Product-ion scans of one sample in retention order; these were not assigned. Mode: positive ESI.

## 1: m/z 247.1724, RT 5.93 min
|Ion m/z|Relative|
|---|---|
|119.059|9999|
|120.060|2417|
|132.068|2389|
|145.076|4611|
|146.083|6889|
|147.091|3139|
|168.083|1639|
|194.085|1694|
|213.076|2444|
|234.190|1583|

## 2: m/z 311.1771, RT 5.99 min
|Ion m/z|Relative|
|---|---|
|111.046|500|
|137.091|436|
|149.023|9999|
|150.027|820|
|153.053|1282|
|175.077|705|
|191.106|538|
|209.119|3332|
|251.066|417|
|279.999|384|

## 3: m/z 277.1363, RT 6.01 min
|Ion m/z|Relative|
|---|---|
|50.939|1047|
|112.987|799|
|116.982|923|
|121.024|1102|
|132.955|1363|
|135.084|730|
|149.024|9999|
|150.027|744|
|151.053|757|
|158.016|771|

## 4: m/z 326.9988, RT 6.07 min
|Ion m/z|Relative|
|---|---|
|98.983|9999|
|119.047|799|
|142.055|828|
|174.992|1656|
|176.999|915|
|177.061|756|
|184.888|843|
|187.080|1788|
|195.926|785|
|217.069|785|

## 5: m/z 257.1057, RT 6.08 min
|Ion m/z|Relative|
|---|---|
|98.975|6371|
|114.947|1993|
|116.968|1929|
|132.958|9999|
|142.954|5097|
|158.938|2549|
|173.957|2385|
|189.092|1896|
|191.973|3791|
|195.018|2026|

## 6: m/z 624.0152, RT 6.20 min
|Ion m/z|Relative|
|---|---|
|477.989|662|
|540.006|1097|
|541.008|373|
|558.019|729|
|622.029|9999|

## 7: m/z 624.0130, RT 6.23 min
|Ion m/z|Relative|
|---|---|
|331.951|323|
|393.971|313|
|413.979|301|
|415.975|305|
|455.984|371|
|475.994|529|
|477.986|771|
|540.006|1880|
|558.014|402|
|622.029|9999|

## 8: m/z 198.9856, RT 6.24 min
|Ion m/z|Relative|
|---|---|
|98.974|9999|
|98.997|1276|
|99.974|1352|
|116.976|2270|
|130.040|1811|
|133.993|1428|
|143.043|1250|
|151.983|1428|
|155.081|1276|
|156.961|1454|

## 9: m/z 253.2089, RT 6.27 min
|Ion m/z|Relative|
|---|---|
|113.057|1455|
|127.077|1701|
|132.956|2156|
|135.133|1221|
|141.090|9999|
|142.954|1416|
|153.085|1260|
|167.918|1247|
|191.973|1493|
|195.132|1493|

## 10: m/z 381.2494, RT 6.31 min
|Ion m/z|Relative|
|---|---|
|123.136|1144|
|151.875|1184|
|171.062|9999|
|172.067|1666|
|173.078|3915|
|197.994|2229|
|216.954|1265|
|292.986|1486|
|299.049|1566|
|308.026|1184|

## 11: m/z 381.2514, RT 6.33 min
|Ion m/z|Relative|
|---|---|
|171.064|9999|
|172.067|1223|
|173.078|3881|
|174.080|473|

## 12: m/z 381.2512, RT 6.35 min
|Ion m/z|Relative|
|---|---|
|171.064|9999|
|172.068|538|
|173.079|2525|

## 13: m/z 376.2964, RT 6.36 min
|Ion m/z|Relative|
|---|---|
|93.068|1830|
|107.084|2440|
|109.102|3276|
|119.087|2106|
|121.098|1734|
|135.116|9999|
|136.121|1184|
|153.127|2954|
|191.180|2978|
|209.189|2069|

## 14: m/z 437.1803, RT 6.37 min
|Ion m/z|Relative|
|---|---|
|100.968|8084|
|120.093|8233|
|166.045|9409|
|215.189|8526|
|243.102|7792|
|250.153|8967|
|355.116|8084|
|356.654|8967|
|381.250|9999|
|385.002|8818|

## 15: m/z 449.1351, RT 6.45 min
|Ion m/z|Relative|
|---|---|
|104.989|2250|
|152.017|1295|
|159.083|1455|
|211.055|1295|
|260.990|1522|
|337.027|9999|
|338.039|2705|
|393.084|5566|
|393.182|1545|
|394.092|2136|

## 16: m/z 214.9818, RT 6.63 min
|Ion m/z|Relative|
|---|---|
|98.968|1338|
|114.947|5605|
|131.952|1889|
|132.957|9999|
|133.963|1550|
|142.953|4033|
|149.965|1975|
|150.971|1592|
|158.938|1614|
|191.972|1656|

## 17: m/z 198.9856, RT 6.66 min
|Ion m/z|Relative|
|---|---|
|53.935|897|
|56.940|1089|
|98.973|9999|
|99.013|879|
|107.965|1037|
|134.954|1670|
|157.070|1037|
|158.971|1546|
|168.970|949|
|176.942|967|

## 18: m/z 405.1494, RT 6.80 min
|Ion m/z|Relative|
|---|---|
|107.052|1296|
|133.095|1157|
|135.156|1296|
|217.039|1180|
|280.975|1227|
|307.084|1227|
|323.160|9999|
|324.161|1227|
|371.210|1343|
|403.252|1296|

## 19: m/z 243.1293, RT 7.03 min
|Ion m/z|Relative|
|---|---|
|98.974|9999|
|98.992|2036|
|101.975|1905|
|102.966|1697|
|116.987|3654|
|119.064|1593|
|140.000|3291|
|153.002|1671|
|174.959|1645|
|241.121|1566|

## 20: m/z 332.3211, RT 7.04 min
|Ion m/z|Relative|
|---|---|
|91.054|2595|
|104.994|4162|
|145.021|2595|
|185.107|2217|
|190.948|2270|
|196.927|2378|
|240.270|9999|
|241.274|2810|
|265.941|2108|
|272.204|2324|

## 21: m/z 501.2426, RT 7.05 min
|Ion m/z|Relative|
|---|---|
|104.993|9999|
|186.998|6841|
|210.031|5788|
|223.063|9999|
|258.151|5683|
|263.996|6421|
|274.993|5683|
|347.368|5893|
|348.021|6103|
|382.124|6421|

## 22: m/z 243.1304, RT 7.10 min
|Ion m/z|Relative|
|---|---|
|49.989|1006|
|98.974|9999|
|106.975|985|
|116.989|964|
|135.103|1049|
|152.098|1049|
|156.095|900|
|160.949|1049|
|175.032|1135|
|234.903|1113|

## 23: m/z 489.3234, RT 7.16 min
|Ion m/z|Relative|
|---|---|
|157.200|7965|
|181.931|7340|
|200.096|8122|
|210.965|7654|
|231.076|9999|
|284.851|7497|
|318.156|7497|
|329.178|7340|
|337.898|8280|
|341.846|9216|

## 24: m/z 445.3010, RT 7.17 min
|Ion m/z|Relative|
|---|---|
|117.960|7257|
|189.985|7583|
|219.136|7904|
|235.113|9356|
|299.163|7904|
|301.893|8710|
|304.116|7741|
|351.890|9999|
|367.876|9356|
|385.263|8067|

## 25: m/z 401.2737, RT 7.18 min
|Ion m/z|Relative|
|---|---|
|117.959|8412|
|126.975|8256|
|151.021|9999|
|206.964|8572|
|262.979|9363|
|275.984|8732|
|287.947|8412|
|297.165|9048|
|328.983|8572|
|348.032|9523|

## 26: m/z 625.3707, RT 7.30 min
|Ion m/z|Relative|
|---|---|
|248.001|613|
|391.984|774|
|455.974|888|
|476.001|670|
|477.984|646|
|478.997|662|
|540.008|1146|
|541.013|1736|
|622.028|9999|
|623.031|4448|

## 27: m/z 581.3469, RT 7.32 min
|Ion m/z|Relative|
|---|---|
|142.062|8641|
|254.973|8641|
|267.091|9828|
|326.079|9153|
|332.676|8641|
|338.982|8641|
|340.953|9487|
|341.206|8812|
|502.893|9999|
|507.303|9316|

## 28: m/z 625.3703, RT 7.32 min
|Ion m/z|Relative|
|---|---|
|247.933|528|
|290.926|467|
|393.971|750|
|395.979|445|
|413.964|428|
|415.971|406|
|477.987|500|
|540.002|1039|
|622.026|9999|
|623.033|2702|

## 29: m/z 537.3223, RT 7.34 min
|Ion m/z|Relative|
|---|---|
|140.080|7571|
|174.081|9391|
|217.101|8783|
|285.930|7119|
|336.857|9999|
|338.969|6815|
|358.045|8479|
|377.276|6967|
|430.252|6967|
|497.279|8175|

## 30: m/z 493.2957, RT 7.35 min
|Ion m/z|Relative|
|---|---|
|151.036|9253|
|161.018|9440|
|169.049|9253|
|205.023|9999|
|216.946|9067|
|297.137|8889|
|394.759|9999|
|406.457|9253|
|447.175|8889|
|479.130|8889|

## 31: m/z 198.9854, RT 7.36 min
|Ion m/z|Relative|
|---|---|
|98.974|9999|
|99.977|1311|
|100.956|1490|
|116.983|1620|
|126.970|1413|
|134.958|1208|
|145.098|1516|
|158.975|1439|
|166.094|1362|
|185.097|2082|

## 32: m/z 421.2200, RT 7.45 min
|Ion m/z|Relative|
|---|---|
|146.982|3885|
|203.044|2011|
|221.055|5542|
|246.287|1467|
|254.993|1576|
|274.980|1738|
|311.775|1359|
|315.932|1412|
|321.145|9999|
|322.866|1711|

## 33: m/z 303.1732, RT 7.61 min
|Ion m/z|Relative|
|---|---|
|121.014|9999|
|122.012|1915|
|137.007|5805|
|153.001|5019|
|171.015|1875|
|200.992|1915|
|203.093|3247|
|204.095|2661|
|221.098|2680|
|237.113|2419|

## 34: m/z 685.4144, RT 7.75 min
|Ion m/z|Relative|
|---|---|
|103.006|5933|
|207.027|6810|
|262.973|5382|
|266.896|5272|
|290.992|5272|
|373.163|5823|
|374.936|5933|
|567.053|5162|
|683.434|9999|
|683.503|4834|

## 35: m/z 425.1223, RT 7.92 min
|Ion m/z|Relative|
|---|---|
|104.989|3015|
|116.144|1455|
|155.085|1561|
|262.981|4919|
|263.992|1455|
|271.267|1482|
|343.134|9999|
|344.135|2619|
|345.124|1640|
|353.687|1745|

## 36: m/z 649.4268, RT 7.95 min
|Ion m/z|Relative|
|---|---|
|172.980|7286|
|244.947|7430|
|261.154|8429|
|262.982|7003|
|339.167|7857|
|343.142|9999|
|349.232|7574|
|493.757|7430|
|526.750|7857|
|565.359|7574|

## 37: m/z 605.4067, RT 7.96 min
|Ion m/z|Relative|
|---|---|
|230.013|4249|
|291.013|4423|
|343.126|9999|
|378.146|4513|
|380.963|4513|
|412.808|4072|
|441.909|5131|
|507.043|4336|
|540.536|5045|
|574.088|4159|

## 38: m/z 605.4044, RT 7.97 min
|Ion m/z|Relative|
|---|---|
|187.006|7761|
|262.973|8107|
|321.175|8620|
|334.696|9999|
|343.119|8274|
|344.971|7934|
|346.957|8447|
|363.189|7934|
|391.766|8620|
|440.113|7934|

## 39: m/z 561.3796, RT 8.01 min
|Ion m/z|Relative|
|---|---|
|229.995|3506|
|299.318|3441|
|307.075|3441|
|327.352|3118|
|340.961|3053|
|389.115|3313|
|441.049|3378|
|463.114|3053|
|504.906|3701|
|559.510|9999|

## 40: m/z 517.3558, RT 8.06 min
|Ion m/z|Relative|
|---|---|
|104.991|5352|
|105.999|3333|
|145.072|3277|
|170.986|2732|
|186.995|9999|
|188.012|3715|
|208.949|3005|
|268.997|5519|
|331.893|3059|
|374.924|3168|

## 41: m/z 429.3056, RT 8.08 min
|Ion m/z|Relative|
|---|---|
|104.992|9999|
|107.004|3222|
|186.995|3491|
|211.873|4362|
|225.025|4565|
|262.986|9868|
|268.992|3893|
|305.112|3557|
|420.944|3424|
|427.177|3758|

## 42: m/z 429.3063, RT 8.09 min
|Ion m/z|Relative|
|---|---|
|103.014|2134|
|104.992|7826|
|159.088|2055|
|184.900|2015|
|186.998|1817|
|262.020|1739|
|262.979|9999|
|263.991|1699|
|280.056|2213|
|347.210|1621|

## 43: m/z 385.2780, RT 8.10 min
|Ion m/z|Relative|
|---|---|
|156.006|2572|
|222.971|9999|
|223.964|2689|
|224.098|2689|
|230.753|2455|
|240.924|3624|
|262.989|2572|
|271.071|2572|
|289.161|2632|
|345.116|2748|

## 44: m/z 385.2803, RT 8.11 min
|Ion m/z|Relative|
|---|---|
|128.017|2187|
|184.891|2097|
|185.983|2097|
|222.968|3480|
|229.998|2321|
|278.119|2366|
|301.921|2677|
|309.131|2723|
|343.135|9999|
|345.139|2588|

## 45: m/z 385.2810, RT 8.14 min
|Ion m/z|Relative|
|---|---|
|186.987|2838|
|218.963|4128|
|220.965|5868|
|222.969|9999|
|231.012|3613|
|262.973|2902|
|278.875|2709|
|296.346|2902|
|343.131|5223|
|361.142|2838|

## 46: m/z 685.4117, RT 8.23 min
|Ion m/z|Relative|
|---|---|
|228.990|5712|
|258.024|5386|
|268.998|9999|
|343.160|5603|
|346.868|5603|
|357.241|5933|
|532.915|6372|
|583.839|5933|
|608.386|8019|
|608.420|5712|

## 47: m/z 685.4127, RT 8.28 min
|Ion m/z|Relative|
|---|---|
|133.081|7542|
|211.992|9999|
|256.961|8157|
|269.007|7849|
|290.888|8003|
|355.211|8461|
|454.972|6926|
|492.953|7542|
|493.421|6926|
|672.300|8003|

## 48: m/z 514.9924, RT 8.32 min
|Ion m/z|Relative|
|---|---|
|104.991|1738|
|127.035|1586|
|184.883|2590|
|186.995|9999|
|188.003|1372|
|269.001|5546|
|286.966|1494|
|346.966|1463|
|431.090|1830|
|503.120|1830|

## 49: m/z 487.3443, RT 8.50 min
|Ion m/z|Relative|
|---|---|
|119.060|9999|
|219.216|6953|
|260.881|6520|
|261.122|6664|
|370.145|8404|
|419.174|8980|
|440.263|6664|
|447.112|8836|
|466.053|7822|
|475.021|6953|

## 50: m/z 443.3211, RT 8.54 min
|Ion m/z|Relative|
|---|---|
|180.997|7464|
|254.009|7324|
|258.008|7890|
|280.958|7745|
|283.035|7042|
|283.092|7464|
|322.881|8874|
|359.150|9999|
|359.191|6902|
|399.317|6761|

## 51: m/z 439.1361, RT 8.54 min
|Ion m/z|Relative|
|---|---|
|113.864|1120|
|186.993|1141|
|240.147|1057|
|353.179|1416|
|353.687|1099|
|357.148|9999|
|358.153|4123|
|359.151|3425|
|360.144|1205|
|415.654|1395|

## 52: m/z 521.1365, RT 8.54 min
|Ion m/z|Relative|
|---|---|
|124.935|1658|
|144.079|1395|
|167.008|1289|
|302.893|1368|
|357.147|9999|
|358.153|3630|
|359.138|1473|
|397.150|1341|
|405.147|1448|
|518.359|2026|

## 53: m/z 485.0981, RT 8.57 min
|Ion m/z|Relative|
|---|---|
|186.998|9999|
|196.958|3836|
|222.974|3836|
|227.039|5566|
|299.109|4360|
|300.061|3836|
|312.679|4134|
|313.122|3836|
|366.114|3836|
|419.206|4812|

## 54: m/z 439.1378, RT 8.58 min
|Ion m/z|Relative|
|---|---|
|187.000|1339|
|223.016|1015|
|231.073|1102|
|268.849|994|
|302.980|1210|
|352.682|994|
|355.292|1555|
|357.144|9999|
|358.146|3154|
|399.007|1123|

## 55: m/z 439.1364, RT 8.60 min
|Ion m/z|Relative|
|---|---|
|177.112|1150|
|253.015|1239|
|273.190|1106|
|273.226|951|
|352.678|1350|
|357.149|9999|
|358.152|1969|
|375.133|1327|
|377.154|1040|
|393.197|1040|

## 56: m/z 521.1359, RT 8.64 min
|Ion m/z|Relative|
|---|---|
|184.981|1228|
|187.005|1454|
|272.231|1178|
|298.016|1404|
|357.142|9999|
|358.152|3759|
|359.155|1228|
|375.791|1629|
|433.162|1404|
|517.391|1278|

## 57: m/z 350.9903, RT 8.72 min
|Ion m/z|Relative|
|---|---|
|72.959|1234|
|104.991|8969|
|184.887|2057|
|185.091|1620|
|185.885|1182|
|186.996|9999|
|187.997|1105|
|189.009|1439|
|268.990|1927|
|289.833|1080|

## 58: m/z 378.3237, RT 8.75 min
|Ion m/z|Relative|
|---|---|
|48.062|4420|
|104.990|5467|
|174.136|4420|
|235.934|5350|
|253.913|4651|
|288.005|5116|
|299.198|9999|
|305.039|4883|
|315.936|4534|
|320.925|6164|

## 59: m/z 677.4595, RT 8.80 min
|Ion m/z|Relative|
|---|---|
|186.996|8983|
|266.895|3413|
|269.000|9999|
|270.190|2112|
|439.202|2356|
|495.263|8696|
|551.331|6543|
|607.396|6826|
|663.449|6543|
|664.448|3169|

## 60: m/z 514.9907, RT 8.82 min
|Ion m/z|Relative|
|---|---|
|104.991|5532|
|166.920|1182|
|184.893|2824|
|184.983|1002|
|186.994|9999|
|226.992|1062|
|268.998|5668|
|291.892|1022|
|357.149|1564|
|378.336|1022|

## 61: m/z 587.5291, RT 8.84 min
|Ion m/z|Relative|
|---|---|
|258.858|5715|
|262.979|9144|
|292.994|5427|
|316.930|6858|
|344.991|6666|
|383.969|5046|
|388.828|4953|
|476.005|5715|
|549.141|4665|
|585.519|9999|

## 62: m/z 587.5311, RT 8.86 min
|Ion m/z|Relative|
|---|---|
|129.984|2346|
|178.113|2039|
|186.999|2230|
|201.172|2076|
|262.983|9999|
|304.022|1885|
|326.963|2424|
|343.124|1846|
|344.987|2578|
|424.870|2039|

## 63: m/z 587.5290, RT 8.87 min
|Ion m/z|Relative|
|---|---|
|104.994|9478|
|187.992|7404|
|229.995|6622|
|243.232|6755|
|262.981|9999|
|269.003|7143|
|351.857|7404|
|531.338|6622|
|560.651|7015|
|584.580|6494|

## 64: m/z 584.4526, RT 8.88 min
|Ion m/z|Relative|
|---|---|
|141.161|6625|
|172.978|6747|
|186.993|9999|
|269.003|9872|
|273.982|7997|
|281.308|6249|
|339.937|6249|
|357.944|6376|
|524.016|6498|
|529.648|7250|

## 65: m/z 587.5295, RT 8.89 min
|Ion m/z|Relative|
|---|---|
|104.994|9999|
|186.990|7692|
|208.992|6769|
|300.947|6769|
|340.913|7692|
|349.889|7079|
|371.156|7850|
|406.910|7540|
|535.356|7079|
|565.397|7389|

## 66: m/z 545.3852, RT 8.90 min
|Ion m/z|Relative|
|---|---|
|70.995|6401|
|104.989|5868|
|178.158|6268|
|186.995|6668|
|228.984|9999|
|254.995|6135|
|299.198|6401|
|357.135|5602|
|380.990|6002|
|398.970|6135|

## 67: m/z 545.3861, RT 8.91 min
|Ion m/z|Relative|
|---|---|
|72.001|7503|
|160.128|9999|
|194.959|8165|
|200.946|7999|
|282.290|8834|
|316.951|8165|
|346.898|9502|
|347.780|7834|
|425.908|7503|
|457.146|7834|

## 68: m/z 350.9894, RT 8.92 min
|Ion m/z|Relative|
|---|---|
|104.990|9999|
|184.892|4763|
|184.916|1081|
|185.885|1404|
|186.935|892|
|186.996|7875|
|225.882|948|
|266.980|911|
|268.999|929|
|334.416|1157|

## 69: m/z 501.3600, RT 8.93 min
|Ion m/z|Relative|
|---|---|
|104.991|9999|
|128.953|4212|
|172.980|2640|
|186.999|6291|
|214.056|2752|
|227.082|2809|
|247.096|3258|
|250.047|2866|
|259.041|2752|
|344.831|2584|

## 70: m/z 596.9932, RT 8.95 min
|Ion m/z|Relative|
|---|---|
|51.899|1544|
|104.992|3872|
|184.885|1593|
|186.995|9999|
|188.000|1299|
|266.893|2009|
|268.996|4043|
|270.008|1863|
|271.016|1422|
|271.982|1396|

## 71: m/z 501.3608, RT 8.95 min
|Ion m/z|Relative|
|---|---|
|104.992|5102|
|172.978|3154|
|186.994|9999|
|254.979|5034|
|263.270|3489|
|266.899|3691|
|346.109|3424|
|387.703|3759|
|457.277|3356|
|487.317|3557|

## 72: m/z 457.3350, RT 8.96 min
|Ion m/z|Relative|
|---|---|
|104.993|8496|
|129.982|6372|
|130.014|6372|
|133.086|7871|
|174.105|6622|
|184.972|7247|
|186.997|9999|
|293.208|6372|
|356.955|5998|
|442.298|6125|

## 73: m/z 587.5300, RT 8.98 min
|Ion m/z|Relative|
|---|---|
|208.986|6531|
|222.965|8131|
|262.977|6798|
|269.005|6531|
|340.384|7596|
|344.987|9999|
|359.262|7199|
|539.454|6397|
|569.870|6397|
|585.542|6664|

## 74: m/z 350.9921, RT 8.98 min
|Ion m/z|Relative|
|---|---|
|95.855|769|
|104.991|9999|
|105.995|1399|
|184.892|2395|
|184.991|752|
|185.896|821|
|186.993|6137|
|187.995|1276|
|268.999|1853|
|349.171|787|

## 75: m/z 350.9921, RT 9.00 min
|Ion m/z|Relative|
|---|---|
|72.031|1435|
|104.991|6313|
|105.994|1782|
|184.886|2104|
|185.888|2129|
|186.996|9999|
|188.937|1361|
|247.027|1485|
|268.996|4851|
|349.168|1262|

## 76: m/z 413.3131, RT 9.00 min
|Ion m/z|Relative|
|---|---|
|104.992|9792|
|127.846|7290|
|127.994|9377|
|246.952|7711|
|293.113|7498|
|297.038|7711|
|329.239|7083|
|371.162|9999|
|395.127|9169|
|406.970|8126|

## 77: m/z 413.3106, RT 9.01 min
|Ion m/z|Relative|
|---|---|
|169.010|5581|
|184.886|5696|
|218.116|6160|
|269.032|5466|
|292.800|5232|
|313.086|5581|
|331.332|6629|
|356.073|6744|
|370.238|5696|
|371.165|9999|

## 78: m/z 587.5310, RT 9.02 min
|Ion m/z|Relative|
|---|---|
|280.998|7749|
|286.913|8171|
|341.820|9015|
|344.995|8452|
|363.871|7041|
|366.307|8874|
|411.815|7890|
|525.906|7468|
|540.795|7182|
|585.532|9999|

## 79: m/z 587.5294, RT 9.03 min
|Ion m/z|Relative|
|---|---|
|104.992|7294|
|123.119|7432|
|184.892|9049|
|186.992|8240|
|262.180|7700|
|326.884|7026|
|344.992|9999|
|559.277|7834|
|571.276|7566|
|585.550|7834|

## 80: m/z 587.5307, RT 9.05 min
|Ion m/z|Relative|
|---|---|
|104.867|6417|
|177.008|7281|
|193.042|5924|
|262.986|9257|
|297.906|6295|
|344.992|9008|
|356.032|7530|
|408.987|6666|
|567.906|7159|
|585.542|9999|

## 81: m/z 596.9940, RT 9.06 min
|Ion m/z|Relative|
|---|---|
|104.993|2374|
|184.887|2242|
|186.998|9999|
|188.004|1531|
|227.208|1556|
|266.888|2190|
|268.997|9604|
|294.013|1531|
|348.888|1688|
|376.219|1531|

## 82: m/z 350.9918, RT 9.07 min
|Ion m/z|Relative|
|---|---|
|60.919|1102|
|104.990|9999|
|182.777|886|
|184.890|2578|
|185.888|1161|
|186.995|8681|
|188.003|964|
|268.999|1870|
|286.852|925|
|349.182|1318|

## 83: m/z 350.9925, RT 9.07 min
|Ion m/z|Relative|
|---|---|
|100.084|896|
|104.991|9999|
|120.066|1039|
|184.892|5073|
|185.880|1018|
|186.997|9979|
|226.884|1080|
|268.992|1405|
|269.027|1161|
|269.061|876|

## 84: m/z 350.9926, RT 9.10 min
|Ion m/z|Relative|
|---|---|
|104.992|9999|
|129.993|563|
|142.845|751|
|184.890|3818|
|185.883|1051|
|186.957|576|
|186.998|4255|
|189.005|638|
|269.000|1577|
|333.162|588|

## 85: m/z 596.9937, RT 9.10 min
|Ion m/z|Relative|
|---|---|
|104.990|2201|
|184.888|1194|
|186.995|4047|
|188.997|970|
|266.889|2910|
|269.000|9999|
|310.323|1063|
|430.950|933|
|433.008|1437|
|595.381|1268|

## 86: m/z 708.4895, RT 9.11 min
|Ion m/z|Relative|
|---|---|
|186.996|2240|
|440.204|1172|
|495.266|7153|
|496.266|1608|
|551.328|9999|
|552.331|2174|
|607.392|6879|
|608.387|7231|
|663.457|6323|
|664.456|2951|

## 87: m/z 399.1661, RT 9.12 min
|Ion m/z|Relative|
|---|---|
|100.956|3672|
|125.062|3359|
|129.984|3829|
|142.939|9999|
|142.960|4063|
|184.893|5000|
|319.218|5936|
|320.242|3672|
|358.004|3906|
|378.045|5627|

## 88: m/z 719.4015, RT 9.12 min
|Ion m/z|Relative|
|---|---|
|104.985|3515|
|186.994|4189|
|214.979|3311|
|228.983|9999|
|269.004|3515|
|370.195|3447|
|399.178|5474|
|532.815|3244|
|668.926|3244|
|716.484|3715|

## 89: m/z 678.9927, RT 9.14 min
|Ion m/z|Relative|
|---|---|
|104.992|1848|
|186.997|3899|
|269.001|9999|
|351.004|1797|
|439.204|2126|
|495.264|5668|
|551.330|3315|
|552.330|2988|
|607.391|4733|
|663.444|3139|

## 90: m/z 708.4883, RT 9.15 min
|Ion m/z|Relative|
|---|---|
|439.198|2986|
|495.264|9325|
|496.271|2649|
|551.327|8451|
|552.333|4948|
|607.390|9999|
|608.391|2480|
|609.397|1493|
|663.448|8715|
|664.450|3274|

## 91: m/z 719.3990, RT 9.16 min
|Ion m/z|Relative|
|---|---|
|104.989|3204|
|111.969|3465|
|186.995|8366|
|226.980|3335|
|228.984|9999|
|266.889|4903|
|392.991|4378|
|401.198|4248|
|480.868|3465|
|530.888|3530|

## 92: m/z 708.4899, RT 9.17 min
|Ion m/z|Relative|
|---|---|
|186.996|2278|
|439.214|1913|
|495.266|8110|
|496.271|4091|
|551.326|9999|
|552.337|2204|
|607.391|7172|
|608.392|2424|
|663.452|5273|
|664.460|2583|

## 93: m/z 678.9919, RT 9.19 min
|Ion m/z|Relative|
|---|---|
|186.998|4182|
|266.889|2922|
|266.914|2191|
|268.998|9999|
|495.270|3325|
|551.329|8612|
|607.384|4030|
|608.400|3779|
|663.445|3349|
|664.453|3676|

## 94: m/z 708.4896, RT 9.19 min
|Ion m/z|Relative|
|---|---|
|495.266|7983|
|496.266|1443|
|551.328|9999|
|552.330|4577|
|607.392|7426|
|608.389|3991|
|609.394|1171|
|663.458|7865|
|664.454|3017|
|665.462|1366|

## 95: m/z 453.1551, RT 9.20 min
|Ion m/z|Relative|
|---|---|
|129.986|1258|
|140.974|1449|
|184.881|1354|
|185.148|1449|
|293.219|1306|
|313.277|1258|
|325.107|1330|
|371.092|1472|
|371.163|9999|
|372.167|1592|

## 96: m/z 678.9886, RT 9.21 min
|Ion m/z|Relative|
|---|---|
|186.995|5151|
|268.999|9999|
|495.261|4062|
|551.323|2658|
|552.330|2153|
|607.377|2771|
|607.411|1985|
|608.403|3520|
|663.448|4587|
|664.459|2116|

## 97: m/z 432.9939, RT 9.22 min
|Ion m/z|Relative|
|---|---|
|67.995|1163|
|85.999|1163|
|104.992|8329|
|184.892|2346|
|185.889|1311|
|186.996|9999|
|213.062|1205|
|268.995|1606|
|269.994|1141|
|431.213|1754|

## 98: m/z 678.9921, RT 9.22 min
|Ion m/z|Relative|
|---|---|
|186.993|6821|
|266.893|2590|
|268.999|9999|
|433.006|3435|
|439.209|3462|
|495.271|6308|
|551.328|4050|
|607.387|3513|
|608.383|2281|
|663.466|2358|

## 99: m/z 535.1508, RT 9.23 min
|Ion m/z|Relative|
|---|---|
|104.993|1302|
|107.959|1278|
|268.997|2309|
|270.004|1400|
|282.284|1474|
|371.163|9999|
|372.165|1892|
|373.174|1843|
|389.165|1376|
|533.367|1400|

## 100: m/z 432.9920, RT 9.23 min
|Ion m/z|Relative|
|---|---|
|90.901|1230|
|104.991|9999|
|106.000|1031|
|148.030|940|
|184.888|3508|
|186.996|9999|
|187.995|1627|
|268.999|1898|
|353.003|904|
|367.172|1067|

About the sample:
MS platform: impact
Extract: aerosol headspace collection
Material: sea spray aerosol
Method: injection 10 uL
Dataset: CAICE CARB C18 Aerosol Headspace Samples Maxis Impact LCMS Runs
Accession: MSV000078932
